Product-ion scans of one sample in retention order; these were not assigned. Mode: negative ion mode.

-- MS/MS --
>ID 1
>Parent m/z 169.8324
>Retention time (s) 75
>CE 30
m/e,INTENSITY
134.8636,100
132.8661,27
169.8323,26

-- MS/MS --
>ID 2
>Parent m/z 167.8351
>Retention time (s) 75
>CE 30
m/e,INTENSITY
132.8660,100
167.8350,20

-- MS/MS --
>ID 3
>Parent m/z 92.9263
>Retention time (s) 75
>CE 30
m/e,INTENSITY
92.9262,100
71.4446,16
79.3572,15

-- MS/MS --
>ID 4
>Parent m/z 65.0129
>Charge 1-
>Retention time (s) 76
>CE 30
m/e,INTENSITY
65.0129,100
64.0049,2

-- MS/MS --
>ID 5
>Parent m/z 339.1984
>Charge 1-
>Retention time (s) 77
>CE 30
m/e,INTENSITY
339.1981,100
183.0105,5

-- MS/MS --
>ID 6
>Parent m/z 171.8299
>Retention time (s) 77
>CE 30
m/e,INTENSITY
136.8611,100
134.8636,88
171.8297,40
115.9193,2

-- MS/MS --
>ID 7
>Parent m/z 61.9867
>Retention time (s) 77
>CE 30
m/e,INTENSITY
61.9867,100

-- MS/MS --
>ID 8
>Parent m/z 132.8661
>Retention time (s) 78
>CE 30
m/e,INTENSITY
132.8660,100
121.4824,1
110.0770,1
58.7793,1

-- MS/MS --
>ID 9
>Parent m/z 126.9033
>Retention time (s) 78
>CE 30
m/e,INTENSITY
126.9032,100
126.8799,1
126.9333,1

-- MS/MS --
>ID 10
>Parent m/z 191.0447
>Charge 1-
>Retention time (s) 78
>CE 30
m/e,INTENSITY
151.0258,100
191.0425,73
126.9036,36
176.0210,24
148.0394,23
111.0073,14
102.9473,11
85.0275,8
180.8975,7

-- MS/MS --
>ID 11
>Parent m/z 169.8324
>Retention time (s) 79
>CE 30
m/e,INTENSITY
133.0080,100
90.8998,77

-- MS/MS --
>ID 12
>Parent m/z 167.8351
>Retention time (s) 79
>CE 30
m/e,INTENSITY
52.1606,100
60.4119,97
72.4429,91
57.5987,90
95.6168,88
69.1474,85
71.1265,83

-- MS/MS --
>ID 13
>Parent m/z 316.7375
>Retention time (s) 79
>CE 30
m/e,INTENSITY
316.7375,100
126.9033,6
79.1822,1

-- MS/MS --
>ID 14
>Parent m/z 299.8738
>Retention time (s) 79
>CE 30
m/e,INTENSITY
126.9033,100
254.8160,6

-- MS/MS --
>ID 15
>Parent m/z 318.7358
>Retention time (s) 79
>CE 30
m/e,INTENSITY
318.7357,100
126.9033,5
198.8776,2

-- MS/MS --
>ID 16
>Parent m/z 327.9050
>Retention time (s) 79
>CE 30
m/e,INTENSITY
126.9032,100

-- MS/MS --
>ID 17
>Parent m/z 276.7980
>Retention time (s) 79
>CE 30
m/e,INTENSITY
276.7979,100
126.9033,75

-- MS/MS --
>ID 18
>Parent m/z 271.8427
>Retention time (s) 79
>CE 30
m/e,INTENSITY
126.9033,100
254.8161,10
271.8428,10

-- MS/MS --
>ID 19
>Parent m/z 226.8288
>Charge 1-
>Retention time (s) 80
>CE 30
m/e,INTENSITY
226.8288,100
99.9241,38

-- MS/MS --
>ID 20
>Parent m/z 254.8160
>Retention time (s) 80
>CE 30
m/e,INTENSITY
126.9033,100
254.8159,14

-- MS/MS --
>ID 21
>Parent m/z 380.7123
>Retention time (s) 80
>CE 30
m/e,INTENSITY
126.9033,100
380.7124,18

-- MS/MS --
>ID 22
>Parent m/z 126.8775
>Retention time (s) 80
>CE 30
m/e,INTENSITY
126.9032,100
126.9261,1
126.8739,1

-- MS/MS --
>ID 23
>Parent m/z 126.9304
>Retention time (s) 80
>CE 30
m/e,INTENSITY
126.9032,100
126.9255,1
126.8757,1
126.8799,1

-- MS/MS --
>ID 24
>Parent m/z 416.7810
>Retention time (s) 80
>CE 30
m/e,INTENSITY
355.1741,100
198.2796,94
185.4014,91
132.7541,90
101.7457,88
100.7467,81
86.5484,80

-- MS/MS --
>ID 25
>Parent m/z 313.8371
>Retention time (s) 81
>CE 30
m/e,INTENSITY
126.9032,100
200.2195,12
199.7964,5

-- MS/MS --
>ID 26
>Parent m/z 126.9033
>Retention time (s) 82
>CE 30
m/e,INTENSITY
126.9033,100
126.9262,1
126.9307,1
126.8812,1

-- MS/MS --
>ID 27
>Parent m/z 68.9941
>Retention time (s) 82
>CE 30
m/e,INTENSITY
68.9941,100

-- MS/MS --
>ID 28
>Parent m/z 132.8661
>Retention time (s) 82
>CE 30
m/e,INTENSITY
132.8660,100
77.6689,2
64.4042,2
59.8129,2
95.5136,2

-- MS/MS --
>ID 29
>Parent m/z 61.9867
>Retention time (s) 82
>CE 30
m/e,INTENSITY
61.9867,100

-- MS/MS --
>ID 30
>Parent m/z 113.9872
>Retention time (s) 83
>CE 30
m/e,INTENSITY
69.9975,100
68.9941,94
88.2211,7

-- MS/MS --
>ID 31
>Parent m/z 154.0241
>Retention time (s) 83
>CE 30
m/e,INTENSITY
154.0248,100
83.0233,34
122.7213,27
106.5165,24

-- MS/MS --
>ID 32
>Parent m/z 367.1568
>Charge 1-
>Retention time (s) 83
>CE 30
m/e,INTENSITY
367.1566,100
96.9584,54

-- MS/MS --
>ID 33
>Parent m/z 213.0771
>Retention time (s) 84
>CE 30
m/e,INTENSITY
213.0766,100
79.9557,11
64.9686,11
149.1150,10
80.9636,9
177.9011,6
63.9607,5
147.0989,4
197.9897,2
80.9551,1

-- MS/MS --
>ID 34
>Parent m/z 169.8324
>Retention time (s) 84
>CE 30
m/e,INTENSITY
134.8636,100
132.8661,32
169.8325,29

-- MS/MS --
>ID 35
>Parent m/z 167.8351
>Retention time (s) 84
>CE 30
m/e,INTENSITY
132.8660,100
167.8352,21

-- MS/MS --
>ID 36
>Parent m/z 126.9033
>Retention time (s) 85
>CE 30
m/e,INTENSITY
126.9033,100
50.0333,1

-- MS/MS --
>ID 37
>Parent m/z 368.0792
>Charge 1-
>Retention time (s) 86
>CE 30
m/e,INTENSITY
288.1227,100
368.0788,41

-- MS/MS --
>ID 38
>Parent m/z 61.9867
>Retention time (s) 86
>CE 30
m/e,INTENSITY
61.9867,100

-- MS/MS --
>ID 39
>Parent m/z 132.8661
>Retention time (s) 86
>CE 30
m/e,INTENSITY
132.8661,100
65.9354,2
106.4076,2
71.7712,2
63.2562,1

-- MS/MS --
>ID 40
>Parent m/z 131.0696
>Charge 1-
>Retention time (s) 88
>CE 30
m/e,INTENSITY
59.0122,100
85.1789,9
106.7652,8
77.9526,8
117.4698,8
56.4240,7

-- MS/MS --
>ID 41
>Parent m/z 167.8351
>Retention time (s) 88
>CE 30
m/e,INTENSITY
132.8661,100
167.8350,22

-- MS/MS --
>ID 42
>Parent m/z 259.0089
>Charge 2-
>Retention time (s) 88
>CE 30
m/e,INTENSITY
79.9557,100
259.0087,77
219.0298,67
216.9791,30
123.0071,19
211.5188,18
137.0227,8
438.0581,6
276.9294,4
202.9644,4

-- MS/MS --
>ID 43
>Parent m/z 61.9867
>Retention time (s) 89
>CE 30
m/e,INTENSITY
61.9867,100

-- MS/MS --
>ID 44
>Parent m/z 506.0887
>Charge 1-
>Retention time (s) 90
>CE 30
m/e,INTENSITY
230.0115,100
150.0543,18

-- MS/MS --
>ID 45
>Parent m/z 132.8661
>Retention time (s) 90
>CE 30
m/e,INTENSITY
132.8661,100
107.0033,1
88.0456,1
102.9796,1

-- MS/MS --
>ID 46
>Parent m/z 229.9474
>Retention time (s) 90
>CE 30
m/e,INTENSITY
150.0543,100
79.9557,5

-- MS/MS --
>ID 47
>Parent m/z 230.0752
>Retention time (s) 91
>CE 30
m/e,INTENSITY
150.0543,100
79.9557,4

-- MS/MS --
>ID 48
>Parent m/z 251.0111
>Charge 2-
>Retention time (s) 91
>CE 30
m/e,INTENSITY
79.9557,100
211.0325,61
251.0111,61
203.5205,16
422.0657,13
211.5349,10
342.1089,9
421.0603,6
80.9634,3
211.0536,3

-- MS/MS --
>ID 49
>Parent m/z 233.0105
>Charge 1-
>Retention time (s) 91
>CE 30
m/e,INTENSITY
151.0580,100
233.0106,54
83.0487,15
200.1157,6
153.0636,6
116.9187,4
188.9415,4
100.9248,3

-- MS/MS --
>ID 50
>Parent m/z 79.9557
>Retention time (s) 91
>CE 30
m/e,INTENSITY
79.9556,100
69.7831,96
57.0503,81

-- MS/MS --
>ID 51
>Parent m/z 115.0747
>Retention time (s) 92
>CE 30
m/e,INTENSITY
66.2551,100
51.0359,98
95.5286,95
76.9720,91

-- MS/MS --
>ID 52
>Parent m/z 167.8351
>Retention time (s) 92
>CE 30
m/e,INTENSITY
132.8661,100
167.8350,20

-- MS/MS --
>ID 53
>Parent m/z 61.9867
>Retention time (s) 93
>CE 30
m/e,INTENSITY
61.9867,100

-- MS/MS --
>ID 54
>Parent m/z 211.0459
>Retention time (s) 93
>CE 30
m/e,INTENSITY
167.1059,100
168.0399,57
111.0186,44
140.0446,21
211.0465,13
100.1051,11
161.8848,9
52.0059,9
145.0453,8

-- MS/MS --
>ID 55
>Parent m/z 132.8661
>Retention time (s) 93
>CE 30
m/e,INTENSITY
132.8661,100
96.2062,1
113.0861,1

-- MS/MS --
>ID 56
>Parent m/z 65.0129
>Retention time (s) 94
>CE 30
m/e,INTENSITY
65.0129,100
55.0289,1

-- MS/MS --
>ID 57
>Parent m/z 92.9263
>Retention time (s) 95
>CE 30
m/e,INTENSITY
92.9265,100
65.0127,15
74.3633,12

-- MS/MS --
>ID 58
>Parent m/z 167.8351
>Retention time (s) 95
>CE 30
m/e,INTENSITY
132.8661,100
167.8350,24

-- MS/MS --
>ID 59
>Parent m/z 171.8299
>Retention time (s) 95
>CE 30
m/e,INTENSITY
134.8636,100
136.8610,95
171.8298,38
99.9244,3
148.0893,2
100.8768,2
56.9159,2

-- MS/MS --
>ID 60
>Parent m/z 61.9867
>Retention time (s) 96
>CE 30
m/e,INTENSITY
61.9867,100

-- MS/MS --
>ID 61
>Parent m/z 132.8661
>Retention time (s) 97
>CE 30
m/e,INTENSITY
132.8660,100
87.4522,2
56.0385,2
98.8773,2
55.2834,1

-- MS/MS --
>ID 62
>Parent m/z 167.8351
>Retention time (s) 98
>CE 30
m/e,INTENSITY
132.8661,100
167.8350,19

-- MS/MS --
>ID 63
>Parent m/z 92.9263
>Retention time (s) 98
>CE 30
m/e,INTENSITY
92.9263,100
83.9867,17
78.0211,15

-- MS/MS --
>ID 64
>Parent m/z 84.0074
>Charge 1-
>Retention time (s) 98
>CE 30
m/e,INTENSITY
77.0393,100
52.9759,97
51.0775,96
75.9851,95
54.9396,94
54.9092,86
55.0559,86
54.9153,83
74.0079,82
69.9416,81

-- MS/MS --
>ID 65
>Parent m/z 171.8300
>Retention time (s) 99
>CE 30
m/e,INTENSITY
136.8611,100
134.8637,98
171.8298,43
115.9189,3
86.0922,2

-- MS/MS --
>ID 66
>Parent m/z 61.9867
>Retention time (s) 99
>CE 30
m/e,INTENSITY
61.9867,100

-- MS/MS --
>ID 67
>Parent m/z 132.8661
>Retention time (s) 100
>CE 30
m/e,INTENSITY
132.8661,100
129.7400,2
80.3938,2
104.5054,2
74.6226,2
58.4401,2

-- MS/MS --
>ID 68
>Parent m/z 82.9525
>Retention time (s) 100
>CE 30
m/e,INTENSITY
82.9525,100
66.9576,7

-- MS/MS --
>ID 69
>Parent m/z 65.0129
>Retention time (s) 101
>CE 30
m/e,INTENSITY
65.0129,100
64.0052,2

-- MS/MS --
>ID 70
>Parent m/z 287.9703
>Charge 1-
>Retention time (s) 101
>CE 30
m/e,INTENSITY
230.0115,100
150.0543,43

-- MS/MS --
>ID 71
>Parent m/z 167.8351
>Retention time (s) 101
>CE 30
m/e,INTENSITY
132.8661,100
167.8353,19

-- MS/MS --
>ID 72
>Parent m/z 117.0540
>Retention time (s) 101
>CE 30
m/e,INTENSITY
99.9239,100
73.0279,15

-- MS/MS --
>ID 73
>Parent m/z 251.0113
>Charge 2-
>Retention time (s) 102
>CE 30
m/e,INTENSITY
79.9556,100
211.0327,81
251.0108,61
203.5217,18
422.0638,14
342.1090,13
211.5336,6
53.9717,4
221.2459,4
203.7775,4

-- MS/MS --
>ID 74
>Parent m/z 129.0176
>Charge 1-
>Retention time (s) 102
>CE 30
m/e,INTENSITY
85.0278,100
52.0477,15
81.5184,14
95.9936,14
111.5250,13
78.2247,13

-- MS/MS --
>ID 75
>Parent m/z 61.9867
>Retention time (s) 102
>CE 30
m/e,INTENSITY
61.9867,100

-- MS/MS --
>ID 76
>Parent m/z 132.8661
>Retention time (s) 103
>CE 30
m/e,INTENSITY
132.8661,100
68.1317,2
110.4761,2
115.0121,2
50.2175,2

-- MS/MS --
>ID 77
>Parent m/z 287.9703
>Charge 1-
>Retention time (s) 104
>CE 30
m/e,INTENSITY
230.0116,100
150.0544,37
229.9856,3

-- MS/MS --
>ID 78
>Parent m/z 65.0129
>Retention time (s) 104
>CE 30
m/e,INTENSITY
65.0129,100
64.0050,2

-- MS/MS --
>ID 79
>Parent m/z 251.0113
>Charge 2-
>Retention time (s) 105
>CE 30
m/e,INTENSITY
79.9557,100
211.0323,65
251.0112,57
203.5200,19
211.5333,17
422.0643,8
342.1100,7
203.3244,5
421.0599,5
80.9633,4

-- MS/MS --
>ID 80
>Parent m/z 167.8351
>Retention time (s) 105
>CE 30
m/e,INTENSITY
132.8660,100
167.8349,20

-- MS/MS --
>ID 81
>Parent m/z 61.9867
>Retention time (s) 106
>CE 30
m/e,INTENSITY
61.9867,100

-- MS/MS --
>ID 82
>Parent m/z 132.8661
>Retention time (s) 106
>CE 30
m/e,INTENSITY
132.8661,100
89.1643,2

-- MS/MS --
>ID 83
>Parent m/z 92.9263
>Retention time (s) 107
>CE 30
m/e,INTENSITY
92.9265,100
76.3785,16
77.8705,16
67.4492,15
63.1445,15
53.2609,14
72.4330,13
73.1659,13
64.9461,13

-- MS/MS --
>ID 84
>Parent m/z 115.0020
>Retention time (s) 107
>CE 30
m/e,INTENSITY
71.0123,100
81.9324,14
104.9754,13

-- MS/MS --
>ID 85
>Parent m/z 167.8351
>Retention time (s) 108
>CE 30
m/e,INTENSITY
132.8661,100
167.8349,21

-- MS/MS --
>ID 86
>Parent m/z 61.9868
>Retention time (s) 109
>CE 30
m/e,INTENSITY
61.9867,100

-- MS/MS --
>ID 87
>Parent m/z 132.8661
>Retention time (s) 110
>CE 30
m/e,INTENSITY
132.8661,100
80.6234,2
91.2499,2
69.8964,1

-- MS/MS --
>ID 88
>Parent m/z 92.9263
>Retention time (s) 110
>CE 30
m/e,INTENSITY
92.9264,100
60.7658,12
57.9312,10

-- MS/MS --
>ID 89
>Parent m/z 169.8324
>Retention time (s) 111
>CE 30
m/e,INTENSITY
134.8637,100
132.8662,33
169.8326,29

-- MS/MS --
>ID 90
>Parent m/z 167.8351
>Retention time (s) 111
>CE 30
m/e,INTENSITY
132.8661,100
167.8349,20

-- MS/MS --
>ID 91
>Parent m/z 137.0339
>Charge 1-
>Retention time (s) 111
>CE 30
m/e,INTENSITY
93.0441,100
137.0339,10
63.0901,5

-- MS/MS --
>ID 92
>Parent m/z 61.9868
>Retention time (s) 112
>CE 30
m/e,INTENSITY
61.9867,100

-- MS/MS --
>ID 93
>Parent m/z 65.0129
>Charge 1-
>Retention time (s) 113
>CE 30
m/e,INTENSITY
65.0129,100
64.0051,2

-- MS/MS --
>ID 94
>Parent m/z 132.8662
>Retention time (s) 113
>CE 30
m/e,INTENSITY
132.8661,100
54.5429,2
50.5996,1

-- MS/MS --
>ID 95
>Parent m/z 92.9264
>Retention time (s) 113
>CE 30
m/e,INTENSITY
92.9262,100
67.8996,16

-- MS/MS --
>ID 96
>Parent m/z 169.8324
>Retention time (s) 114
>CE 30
m/e,INTENSITY
134.8636,100
132.8661,29
169.8326,28

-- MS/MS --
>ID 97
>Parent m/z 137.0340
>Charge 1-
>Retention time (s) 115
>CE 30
m/e,INTENSITY
93.0441,100
137.0342,17
95.0949,3
99.9779,3

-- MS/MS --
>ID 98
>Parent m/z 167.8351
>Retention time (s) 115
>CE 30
m/e,INTENSITY
132.8661,100
167.8350,21

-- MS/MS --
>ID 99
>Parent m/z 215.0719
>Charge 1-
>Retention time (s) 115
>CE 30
m/e,INTENSITY
215.0718,100
129.0347,86

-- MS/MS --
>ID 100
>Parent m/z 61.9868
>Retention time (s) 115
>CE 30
m/e,INTENSITY
61.9867,100

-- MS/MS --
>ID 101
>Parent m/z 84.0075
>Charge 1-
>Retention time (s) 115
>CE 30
m/e,INTENSITY
53.9605,100
74.7440,99

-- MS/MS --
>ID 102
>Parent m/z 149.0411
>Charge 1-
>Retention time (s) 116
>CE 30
m/e,INTENSITY
129.0345,100
51.0506,88
72.0515,73
146.0557,66

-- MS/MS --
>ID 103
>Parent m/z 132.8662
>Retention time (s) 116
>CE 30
m/e,INTENSITY
132.8661,100
76.9272,2
96.2073,2
62.0392,2

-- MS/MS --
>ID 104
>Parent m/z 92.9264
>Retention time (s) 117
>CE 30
m/e,INTENSITY
92.9265,100
77.3065,13
55.1137,12
54.2936,11
82.2240,11

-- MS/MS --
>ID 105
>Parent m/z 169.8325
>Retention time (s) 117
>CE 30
m/e,INTENSITY
134.8637,100
132.8662,34
169.8325,23

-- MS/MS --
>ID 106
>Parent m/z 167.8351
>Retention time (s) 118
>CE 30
m/e,INTENSITY
132.8661,100
167.8350,21

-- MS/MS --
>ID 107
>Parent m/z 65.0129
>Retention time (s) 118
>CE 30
m/e,INTENSITY
65.0129,100
52.0250,1

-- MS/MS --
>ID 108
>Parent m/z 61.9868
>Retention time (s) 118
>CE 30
m/e,INTENSITY
61.9867,100

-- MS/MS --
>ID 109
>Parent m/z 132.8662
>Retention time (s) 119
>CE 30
m/e,INTENSITY
132.8661,100
91.7819,1
101.4627,1
70.7306,1
96.4945,1
53.1722,1

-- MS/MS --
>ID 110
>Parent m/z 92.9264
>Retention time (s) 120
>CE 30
m/e,INTENSITY
92.9264,100
93.0077,19

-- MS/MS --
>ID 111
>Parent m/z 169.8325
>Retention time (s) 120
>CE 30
m/e,INTENSITY
134.8637,100
132.8661,32
169.8326,27

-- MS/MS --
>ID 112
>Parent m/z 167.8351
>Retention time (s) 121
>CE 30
m/e,INTENSITY
132.8661,100
167.8351,21

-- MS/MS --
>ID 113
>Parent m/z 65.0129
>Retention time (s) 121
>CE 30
m/e,INTENSITY
65.0129,100
64.0050,2
64.9441,2

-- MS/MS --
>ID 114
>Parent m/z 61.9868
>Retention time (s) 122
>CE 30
m/e,INTENSITY
61.9867,100

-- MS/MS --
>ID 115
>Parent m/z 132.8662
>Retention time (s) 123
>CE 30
m/e,INTENSITY
132.8661,100
90.7823,2
62.3758,2
57.0657,2

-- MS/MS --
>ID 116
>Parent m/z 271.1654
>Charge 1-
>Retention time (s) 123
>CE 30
m/e,INTENSITY
224.0143,100
61.3689,85
98.0940,84
104.4176,80
140.0087,80
130.4659,79
218.4980,76
87.4359,75
73.7608,73

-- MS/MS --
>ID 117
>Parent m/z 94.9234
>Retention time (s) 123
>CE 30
m/e,INTENSITY
94.9234,100
76.9683,28
74.6739,18

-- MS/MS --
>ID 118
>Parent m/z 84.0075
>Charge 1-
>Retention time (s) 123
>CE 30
m/e,INTENSITY
69.8585,100
79.7573,93
50.7160,90
50.9257,84
77.6515,81

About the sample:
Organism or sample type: Homo sapiens
MS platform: Thermo Q Exactive Plus Orbitrap
Preparation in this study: 20 uL jejunum supernatant, biphasic liquid-liquid extraction; HILIC and CSH LC-MS/MS in positive and negative modes on Q Exactive Plus; MS-DIAL processing.
Material: jejunum lumen supernatant
Time: time point 20
Method: HILIC, negative mode
This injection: factor: Time point 20
Title: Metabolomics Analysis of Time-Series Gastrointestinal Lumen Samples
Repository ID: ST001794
